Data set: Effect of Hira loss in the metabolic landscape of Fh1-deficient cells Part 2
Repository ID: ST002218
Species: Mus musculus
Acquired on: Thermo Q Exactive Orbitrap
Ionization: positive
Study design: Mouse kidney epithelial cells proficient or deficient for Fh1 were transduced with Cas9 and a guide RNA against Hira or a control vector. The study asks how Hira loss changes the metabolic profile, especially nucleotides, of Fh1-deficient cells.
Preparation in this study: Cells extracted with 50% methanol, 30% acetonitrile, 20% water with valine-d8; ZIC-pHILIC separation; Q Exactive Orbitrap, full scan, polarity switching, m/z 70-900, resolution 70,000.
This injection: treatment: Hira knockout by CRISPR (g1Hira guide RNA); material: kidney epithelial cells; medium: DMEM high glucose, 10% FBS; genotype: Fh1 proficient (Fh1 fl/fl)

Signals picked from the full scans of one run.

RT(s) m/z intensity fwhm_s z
229 155.107 9.4e4 29 -
229 472.209 9.3e4 13 -
230 180.159 1.5e5 28 -
230 151.032 1.1e5 16 -
230 190.050 1.1e5 24 -
230 139.050 9.6e4 23 -
231 118.086 6.9e5 10 -
231 315.158 4.4e5 22 -
231 178.107 1.7e5 14 -
231 212.010 1.4e5 24 -
231 103.131 1.0e5 20 -
231 224.128 9.4e4 30 -
231 252.003 9.3e4 17 -
233 346.031 2.1e5 29 -
233 242.158 1.1e5 23 -
233 277.199 9.3e4 15 -
234 144.065 1.6e5 22 -
234 212.178 1.5e5 34 -
235 183.078 1.6e5 30 -
235 486.281 1.3e5 17 -
235 159.028 1.2e5 15 -
235 212.182 1.0e5 16 -
235 330.059 9.3e4 13 -
237 342.202 2.8e5 20 -
237 201.123 1.2e5 29 -
238 262.165 3.2e5 20 1
238 246.124 1.7e5 15 -
238 212.066 1.4e5 13 -
239 148.097 1.1e6 14 1
239 319.054 2.5e5 18 -
239 220.182 1.0e5 29 -
239 95.024 9.2e4 9 -
240 275.258 1.1e5 15 -
240 361.222 1.0e5 22 -
240 268.140 1.0e5 15 -
242 144.102 5.0e5 16 1
242 102.055 1.2e5 15 -
242 162.022 1.1e5 13 -
243 212.059 1.2e5 20 -
243 245.150 1.0e5 20 -
244 159.113 7.4e5 15 1
244 98.984 5.9e5 14 -
244 228.098 5.3e5 18 -
244 161.092 1.8e5 25 -
244 530.142 1.8e5 24 -
244 212.072 9.7e4 25 -
244 264.159 9.7e4 18 -
244 293.196 9.5e4 23 -
245 167.163 2.8e5 15 -
245 439.186 1.9e5 10 -
245 146.081 1.7e5 24 -
245 318.155 1.2e5 16 -
245 226.107 1.2e5 8 -
245 521.336 1.1e5 34 -
245 226.180 9.5e4 19 -
245 262.144 9.4e4 22 -
245 186.222 9.4e4 25 -
247 132.096 9.9e5 8 -
247 132.085 3.9e5 8 -
247 76.076 1.6e5 16 -
248 88.076 6.1e5 20 -
248 142.086 2.0e5 37 -
248 305.159 1.3e5 28 -
248 487.653 9.9e4 19 -
249 132.082 2.1e5 18 -
249 179.048 1.5e5 20 -
249 164.136 1.0e5 29 -
250 132.109 6.9e5 16 -
250 132.143 5.9e5 18 -
250 132.226 1.0e5 14 -
252 98.983 5.7e5 6 -
252 132.092 3.3e5 13 -
252 444.270 3.1e5 47 -
252 198.087 2.7e5 21 -
252 86.099 1.8e5 8 -
253 102.091 6.0e5 267 -
253 229.126 1.3e5 18 -
253 86.104 1.1e5 11 -
253 399.600 1.1e5 6 -
254 193.095 8.5e5 20 1
254 187.108 8.3e5 32 -
254 371.237 5.1e5 47 -
254 129.102 4.4e5 14 -
254 385.101 3.4e5 18 -
254 261.144 1.9e5 6 -
254 251.054 1.5e5 13 -
254 87.093 1.4e5 9 -
254 150.058 1.3e5 7 -
254 257.053 1.2e5 10 -
254 438.179 1.1e5 28 -
255 106.086 1.6e5 19 -
255 325.038 1.2e5 14 -
255 415.133 1.2e5 10 -
255 212.012 1.1e5 8 -
257 114.091 1.1e6 9 -
257 132.145 6.1e5 8 -
257 132.110 4.3e5 18 -
257 174.014 3.1e5 18 -
257 303.056 2.4e5 15 -
257 350.192 2.1e5 15 -
257 212.127 1.5e5 21 -
257 202.071 1.4e5 15 -
257 308.091 1.3e5 19 -
257 522.379 1.2e5 8 -
257 424.363 1.1e5 29 -
258 132.086 6.8e5 15 -
258 132.094 5.1e5 19 -
258 452.167 1.8e5 14 -
258 109.076 1.4e5 10 -
258 538.163 1.2e5 10 -
258 252.188 1.1e5 57 -
258 172.110 1.1e5 10 -
258 405.189 1.1e5 5 -
258 158.118 1.1e5 21 -
258 188.111 1.1e5 10 -
259 132.114 2.5e5 16 -
259 401.247 1.5e5 20 -
259 132.062 1.3e5 14 -
259 184.061 1.2e5 10 -
259 408.368 9.6e4 5 -
260 209.092 5.3e5 13 -
260 537.316 1.2e5 6 -
262 79.021 9.4e5 78 -
262 171.076 6.4e5 19 -
262 150.058 4.1e5 9 -
262 217.118 3.7e5 25 -
262 318.300 2.6e5 31 -
262 84.044 2.1e5 13 -
262 354.285 1.6e5 35 -
262 74.060 1.4e5 49 -
262 191.103 1.2e5 13 -
262 198.112 1.1e5 11 -
262 596.189 9.8e4 23 -
263 116.071 4.4e5 15 -
263 145.049 3.2e5 14 -
263 144.065 1.8e5 13 -
263 286.201 1.1e5 11 -
264 98.984 5.6e5 5 -
264 268.154 1.2e5 28 -
264 192.066 1.2e5 8 -
264 137.079 1.2e5 21 -
266 114.091 1.1e6 9 -
266 88.076 6.5e5 6 -
266 216.066 2.2e5 25 -
266 212.181 1.1e5 10 -
267 118.073 3.4e5 5 -
267 111.067 2.9e5 170 -
267 212.063 1.9e5 23 -
267 316.284 1.4e5 20 -
267 342.202 1.4e5 11 -
267 212.179 1.4e5 30 -
267 156.102 9.4e4 23 -
268 127.073 8.8e5 8 -
268 371.217 1.5e5 23 -
268 216.098 1.4e5 9 -
268 186.222 1.0e5 19 -
268 264.144 9.8e4 8 -
268 158.096 9.7e4 16 -
269 183.078 1.9e5 10 -
269 132.122 1.1e5 18 -
269 280.164 9.5e4 15 -
269 202.180 9.4e4 19 -
269 152.128 9.2e4 29 -
271 130.086 9.8e5 19 1
271 98.984 5.8e5 13 -
271 118.079 2.4e5 13 -
271 120.093 1.5e5 20 -
271 359.217 1.2e5 16 -
271 570.457 1.1e5 10 -
271 118.070 9.5e4 20 -
272 118.076 1.8e5 6 -
272 118.078 1.7e5 21 -
273 141.066 2.9e5 21 -
273 718.573 1.2e5 18 -
273 344.193 1.1e5 18 -
273 82.065 1.1e5 18 -
274 132.095 6.2e5 18 -
274 129.066 2.1e5 26 -
274 522.378 1.3e5 11 -
276 134.107 8.2e5 5 1
276 132.093 4.8e5 11 -
276 288.192 3.2e5 19 -
276 97.065 1.2e5 5 -
276 433.283 1.2e5 54 -
277 235.165 6.0e5 10 -
277 132.118 5.7e5 14 -
277 119.083 5.1e5 16 -
277 118.099 3.7e5 15 -
277 118.092 3.5e5 19 -
277 132.113 2.5e5 13 -
277 132.083 2.3e5 13 -
277 176.139 2.0e5 14 -
277 436.254 2.0e5 42 -
277 87.093 1.5e5 14 -
277 227.043 1.2e5 5 -
277 297.160 1.0e5 9 -
278 211.069 1.1e6 23 1
278 118.083 8.4e5 5 -
278 118.082 8.1e5 19 -
278 172.060 6.3e5 23 -
278 458.102 5.5e5 45 1
278 132.143 4.9e5 10 -
278 320.181 4.2e5 19 -
278 534.327 3.5e5 47 1
278 132.120 3.5e5 9 -
278 118.121 3.0e5 9 -
278 115.075 2.3e5 21 -
278 118.102 2.1e5 8 -
278 280.139 1.6e5 15 -
278 387.154 1.1e5 13 -
279 132.106 1.0e6 18 -
279 343.189 8.1e5 23 -
279 104.053 6.8e5 5 -
279 133.108 4.2e5 13 -
279 132.112 3.4e5 11 -
279 132.062 2.7e5 11 -
279 422.184 2.4e5 42 -
279 176.066 2.1e5 11 -
279 235.154 2.0e5 14 -
279 80.049 1.8e5 14 -
279 462.096 1.8e5 13 -
279 118.052 1.6e5 10 -
281 514.312 7.1e5 45 1
281 116.107 1.5e5 14 -
281 251.175 9.9e4 8 -
282 133.099 7.4e5 11 -
282 132.086 5.2e5 13 -
282 478.265 3.7e5 47 1
282 403.112 3.3e5 21 -
282 132.090 2.5e5 18 -
282 174.132 2.5e5 16 -
282 192.024 2.2e5 19 -
282 251.054 1.4e5 8 -
282 128.107 1.1e5 6 -
282 372.249 1.0e5 16 -
282 226.180 9.5e4 14 -
283 164.092 3.2e5 24 -
283 86.099 2.0e5 6 -
283 482.405 1.4e5 15 -
283 336.179 1.2e5 18 -
283 144.102 9.8e4 16 -
284 148.060 3.3e5 23 -
284 253.180 1.6e5 6 -
284 380.174 1.1e5 10 -
284 220.178 1.1e5 10 -
284 422.156 1.1e5 18 -
286 88.076 5.5e5 13 -
286 213.123 5.2e5 88 -
286 137.046 3.2e5 19 -
286 291.070 2.6e5 18 -
286 248.149 2.5e5 18 -
286 277.199 9.9e4 13 -
286 521.336 9.8e4 9 -
287 268.104 1.2e5 5 -
287 452.394 1.0e5 24 -
288 788.613 1.3e5 8 -
288 308.091 1.1e5 7 -
289 200.176 2.7e5 16 -
289 505.221 2.5e5 19 -
289 133.036 2.4e5 18 -
289 174.992 2.2e5 119 -
289 421.200 1.8e5 30 -
289 269.088 1.5e5 13 -
291 187.096 1.2e5 10 -
291 439.210 1.0e5 20 -
292 150.038 4.6e5 13 -
292 445.666 2.4e5 26 -
292 105.037 2.1e5 15 -
292 759.571 1.9e5 25 -
292 227.114 1.9e5 10 -
292 550.708 1.7e5 34 -
292 133.018 1.6e5 5 -
292 150.035 1.4e5 9 -
293 212.087 5.7e5 110 -
293 134.031 4.5e5 13 -
293 212.010 1.7e5 16 -
293 424.363 1.1e5 19 -
294 227.064 3.6e5 19 -
294 405.110 2.7e5 20 -
294 496.221 2.0e5 14 -
294 100.112 1.8e5 93 -
294 438.151 1.7e5 13 -
294 221.138 1.4e5 10 -
294 533.271 1.3e5 9 -
296 246.108 3.4e5 25 -
296 462.226 2.1e5 8 -
296 212.078 1.8e5 10 -
296 105.000 1.7e5 16 -
296 212.124 1.4e5 14 -
296 340.619 1.4e5 8 -
296 143.082 1.3e5 20 -
297 339.621 5.4e5 26 -
297 150.048 4.9e5 18 -
297 150.077 4.8e5 9 -
297 236.073 4.6e5 43 -
297 150.110 4.4e5 11 -
297 102.037 4.1e5 15 -
297 146.027 3.9e5 18 -
297 133.027 3.5e5 15 -
297 166.053 3.4e5 16 -
297 394.189 2.6e5 54 -
297 150.043 2.4e5 14 -
297 222.170 1.8e5 8 -
297 120.048 1.7e5 10 -
297 118.032 1.4e5 10 -
297 354.133 1.2e5 10 -
297 115.021 1.0e5 14 -
297 133.073 9.7e4 16 -
298 388.190 9.6e5 18 1
298 88.076 6.3e5 8 -
298 151.055 6.1e5 14 -
298 212.084 5.4e5 180 -
298 106.049 5.4e5 18 -
298 191.085 4.6e5 16 -
298 151.064 4.0e5 16 -
298 205.082 3.4e5 25 -
298 552.283 2.4e5 20 -
298 209.069 2.2e5 40 -
298 150.071 2.2e5 14 -
298 87.026 2.0e5 13 -
298 127.087 1.8e5 96 -
298 135.036 1.5e5 14 -
298 150.112 1.4e5 29 -
298 551.209 1.1e5 19 -
298 283.175 1.1e5 51 -
298 353.207 1.1e5 6 -
298 151.112 1.0e5 11 -
298 127.123 1.0e5 8 -
300 150.063 7.3e5 14 -
300 214.099 6.0e5 174 -
300 532.268 4.2e5 18 -
300 382.200 4.2e5 85 -
300 476.059 3.6e5 19 1
300 194.022 2.7e5 21 -
300 447.159 2.5e5 44 -
300 160.097 2.1e5 29 -
300 480.053 1.6e5 9 -
300 188.035 1.4e5 11 -
300 133.039 1.3e5 14 -
300 746.604 1.1e5 20 -
300 454.211 1.1e5 13 -
300 254.994 1.0e5 8 -
301 212.106 5.0e5 101 -
301 656.252 4.7e5 74 -
301 150.068 4.4e5 15 -
301 212.104 4.1e5 149 -
301 461.138 3.0e5 30 -
301 212.063 2.5e5 10 -
301 150.047 2.5e5 19 -
301 512.416 1.1e5 6 -
301 432.201 1.0e5 10 -
302 94.065 1.4e5 5 -
302 410.184 1.3e5 9 -
302 252.048 1.2e5 6 -
302 570.457 1.1e5 23 -
302 220.177 1.0e5 6 -
302 136.043 9.6e4 10 -
303 446.168 5.8e5 59 -
303 340.122 1.4e5 11 -
303 251.054 1.3e5 19 -
303 658.249 1.2e5 14 -
305 98.984 5.8e5 10 -
305 212.109 1.9e5 96 -
305 212.181 1.6e5 26 -
306 123.055 5.6e5 95 -
306 119.016 2.8e5 16 -
306 172.133 1.4e5 63 -
306 186.112 1.1e5 15 -
306 565.362 9.6e4 9 -
307 88.076 5.7e5 5 -
307 212.077 1.5e5 19 -
307 657.255 1.4e5 9 -
307 185.129 1.3e5 32 -
307 472.209 1.0e5 15 -
308 157.170 2.7e5 115 -
308 361.222 1.1e5 72 -
308 168.069 1.1e5 63 -
310 177.069 7.9e5 24 1
310 141.113 5.1e5 73 -
310 212.011 1.4e5 18 -
310 286.201 1.0e5 39 -
311 88.076 5.9e5 10 -
311 288.225 1.4e5 58 -
311 112.076 1.0e5 32 -
312 130.065 3.4e5 18 -
312 221.092 2.2e5 15 -
312 125.107 1.2e5 53 -
313 139.050 5.7e5 10 -
313 170.117 1.9e5 20 -
313 207.104 1.6e5 9 -
313 206.095 1.3e5 5 -
313 188.079 1.0e5 9 -
313 222.097 1.0e5 56 -
313 205.084 9.2e4 10 -
315 417.188 3.7e5 19 -
315 205.107 1.8e5 15 -
315 205.089 1.5e5 15 -
315 243.053 1.1e5 19 -
315 242.158 1.1e5 48 -
316 249.061 3.5e5 20 -
